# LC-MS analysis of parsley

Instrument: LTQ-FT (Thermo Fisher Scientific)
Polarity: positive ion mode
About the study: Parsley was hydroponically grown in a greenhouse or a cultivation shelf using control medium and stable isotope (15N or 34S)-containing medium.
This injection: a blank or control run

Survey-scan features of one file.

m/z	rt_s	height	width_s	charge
657.5722	6155	9.8e2	15	-
402.8127	6158	3.2e3	23	-
502.2796	6158	3.0e3	33	-
409.2677	6158	2.9e3	31	-
640.5749	6158	2.6e3	18	-
559.1354	6158	2.0e3	13	-
503.1107	6158	1.9e3	13	-
392.2662	6158	1.6e3	92	-
438.2722	6158	1.6e3	18	-
542.3207	6158	1.4e3	31	-
731.5777	6158	1.4e3	23	-
694.5017	6158	1.2e3	29	-
504.3190	6158	1.2e3	18	-
612.3647	6158	1.2e3	40	-
452.3871	6158	1.2e3	13	-
713.5451	6158	1.1e3	36	-
540.3410	6158	1.1e3	37	-
744.5885	6158	1.1e3	68	-
500.3102	6158	1.1e3	160	-
449.3783	6158	1.0e3	46	-
552.4898	6161	3.3e3	29	-
690.6037	6161	3.1e3	37	-
381.0309	6161	1.7e3	16	-
540.0199	6163	3.0e3	21	1
736.6502	6163	2.2e3	11	-
441.9962	6163	1.8e3	29	-
818.6281	6163	1.5e3	43	-
619.4289	6163	1.3e3	16	-
353.3179	6163	1.2e3	18	-
595.3494	6163	1.2e3	16	-
590.3934	6166	2.2e3	18	-
953.8720	6166	1.7e3	32	-
672.5313	6166	1.5e3	31	-
452.3395	6166	1.5e3	13	-
862.6573	6166	1.5e3	21	-
565.8879	6166	1.4e3	27	-
359.3285	6166	1.3e3	165	-
888.7123	6166	1.2e3	36	-
394.2459	6166	1.2e3	68	-
434.2772	6166	1.2e3	153	-
698.5982	6166	1.1e3	61	-
328.2862	6168	3.2e3	65	-
628.5049	6168	1.8e3	24	-
408.3701	6168	1.6e3	16	-
464.2879	6168	1.5e3	80	-
498.2940	6168	1.5e3	172	-
350.2682	6168	1.4e3	95	-
523.8584	6168	1.4e3	148	-
392.2301	6168	1.1e3	21	-
342.3021	6171	2.6e3	17	-
510.2939	6171	9.9e2	168	-
544.4611	6177	1.0e3	104	-
584.4779	6180	2.4e3	25	-
848.6446	6180	2.4e3	26	-
774.6018	6180	1.0e3	90	-
672.5152	6180	1.0e3	42	-
552.4804	6182	1.4e3	30	-
526.1728	6182	1.1e3	25	-
480.4521	6185	1.7e3	17	-
1250.1796	6188	1.4e3	34	-
554.4658	6188	1.4e3	31	-
778.5614	6188	9.7e2	108	-
668.6176	6191	2.5e3	34	-
524.4560	6191	1.4e3	28	-
1353.9842	6191	1.2e3	34	-
1348.9046	6191	1.1e3	23	-
716.5576	6194	2.6e3	22	1
690.6577	6194	2.2e3	14	-
510.4395	6197	3.1e3	25	1
613.9158	6197	2.0e3	28	-
526.2149	6197	1.8e3	28	-
377.2312	6197	1.8e3	17	-
581.6057	6197	1.8e3	22	-
552.5238	6197	1.7e3	17	-
501.3796	6199	1.4e3	40	-
643.5744	6199	1.1e3	22	-
570.2960	6202	2.7e3	46	1
655.5855	6202	1.5e3	71	-
442.0074	6202	1.2e3	45	-
381.0419	6202	1.1e3	68	-
584.3125	6202	1.1e3	20	-
508.3150	6202	1.1e3	95	-
480.4289	6205	2.8e3	34	-
422.2408	6205	1.6e3	43	-
618.4280	6205	1.4e3	19	-
1104.9808	6205	1.3e3	22	-
448.2930	6205	1.0e3	137	-
480.4591	6208	1.3e3	14	-
502.2987	6208	1.3e3	25	-
466.3036	6208	1.2e3	113	-
409.2756	6210	1.9e3	28	-
789.2920	6210	1.9e3	26	-
920.8321	6210	1.2e3	19	-
464.2882	6210	1.2e3	60	-
650.0136	6213	3.1e3	25	-
387.3602	6213	3.1e3	34	-
480.4520	6213	2.4e3	36	-
391.3438	6213	2.2e3	23	-
381.0471	6213	1.9e3	37	-
793.2536	6213	1.8e3	23	-
628.5565	6213	1.4e3	40	-
860.6759	6213	1.2e3	40	-
394.6583	6213	1.1e3	31	-
598.5447	6213	9.9e2	65	-
937.8754	6216	1.7e3	97	-
435.3703	6216	1.1e3	31	-
672.4887	6216	1.0e3	11	-
613.8873	6219	3.2e3	15	-
502.2757	6219	1.8e3	40	-
442.0002	6219	1.4e3	19	-
381.0366	6219	1.4e3	19	-
804.2726	6219	1.3e3	23	-
920.8187	6219	1.1e3	34	-
864.2748	6219	1.0e3	57	-
849.9898	6219	1.0e3	29	-
581.5760	6222	2.8e3	20	-
552.4985	6222	2.7e3	17	-
526.1898	6222	2.4e3	26	-
480.4350	6222	1.9e3	22	-
789.2796	6222	1.6e3	34	-
1104.9705	6222	1.5e3	31	-
409.2599	6222	1.5e3	34	-
642.2151	6222	1.4e3	17	-
379.3334	6222	1.3e3	14	-
494.2996	6222	1.2e3	107	-
436.2567	6222	1.1e3	74	-
352.3228	6224	3.0e3	26	-
1381.1969	6224	1.9e3	43	-
502.2685	6224	1.4e3	43	-
454.2671	6224	1.3e3	34	-
401.3758	6224	1.2e3	48	-
1251.1615	6224	1.1e3	34	-
805.6176	6224	1.1e3	26	-
526.1966	6228	2.1e3	71	-
378.2998	6228	2.0e3	51	-
383.3654	6228	9.7e2	37	-
552.5055	6231	2.7e3	71	-
581.5841	6231	2.6e3	48	-
703.2200	6231	9.7e2	124	-
613.8923	6234	3.1e3	31	-
650.0022	6234	2.4e3	74	-
409.2694	6234	1.5e3	57	-
502.2920	6236	1.9e3	42	-
565.8857	6236	1.8e3	124	1
690.6268	6239	2.5e3	59	-
702.2208	6239	1.7e3	54	-
736.6671	6239	1.5e3	62	-
496.4756	6239	1.2e3	31	-
716.2356	6239	1.1e3	71	1
552.4880	6239	1.1e3	40	-
613.8729	6239	1.1e3	29	-
510.4917	6239	1.1e3	31	-
649.9802	6239	1.0e3	29	-
526.2108	6242	2.6e3	45	-
1381.2292	6242	1.8e3	64	-
1105.0019	6242	1.6e3	39	-
409.2766	6242	1.5e3	28	-
381.0526	6242	1.5e3	28	-
392.2299	6242	1.1e3	110	-
716.5591	6245	1.9e3	19	-
613.9184	6248	2.7e3	34	-
672.5316	6248	1.5e3	22	-
482.2991	6248	1.3e3	59	-
790.5008	6248	1.3e3	22	-
554.3211	6248	1.2e3	96	-
280.2494	6248	1.1e3	20	-
772.6210	6248	1.0e3	37	-
736.6890	6250	1.6e3	65	-
1010.4667	6250	1.4e3	11	-
694.5020	6250	1.4e3	113	-
380.3178	6250	1.2e3	14	-
795.4576	6250	1.2e3	40	-
409.2826	6250	1.1e3	36	-
581.5976	6253	2.8e3	37	-
552.5157	6253	2.6e3	67	-
804.5180	6253	1.2e3	25	-
390.2507	6253	1.0e3	67	-
554.5176	6259	1.2e3	61	-
1348.9028	6259	1.1e3	25	-
564.3417	6259	1.0e3	118	-
540.5018	6259	1.0e3	82	-
628.5065	6262	1.3e3	11	-
480.4419	6262	1.2e3	14	-
381.0419	6262	1.0e3	20	-
1353.9855	6265	1.1e3	34	-
581.6007	6267	2.7e3	51	-
369.2995	6267	2.3e3	22	-
480.4543	6267	2.0e3	76	-
409.2771	6267	1.5e3	57	-
584.3119	6267	1.2e3	36	-
920.8424	6267	1.1e3	42	-
356.3540	6267	1.0e3	28	-
850.0146	6267	9.9e2	73	-
584.4773	6270	2.3e3	14	-
679.4555	6270	1.5e3	22	-
990.7780	6270	1.2e3	61	-
598.4931	6270	1.1e3	50	-
699.6031	6270	1.0e3	118	-
690.6394	6273	2.6e3	56	-
364.3441	6273	2.0e3	22	-
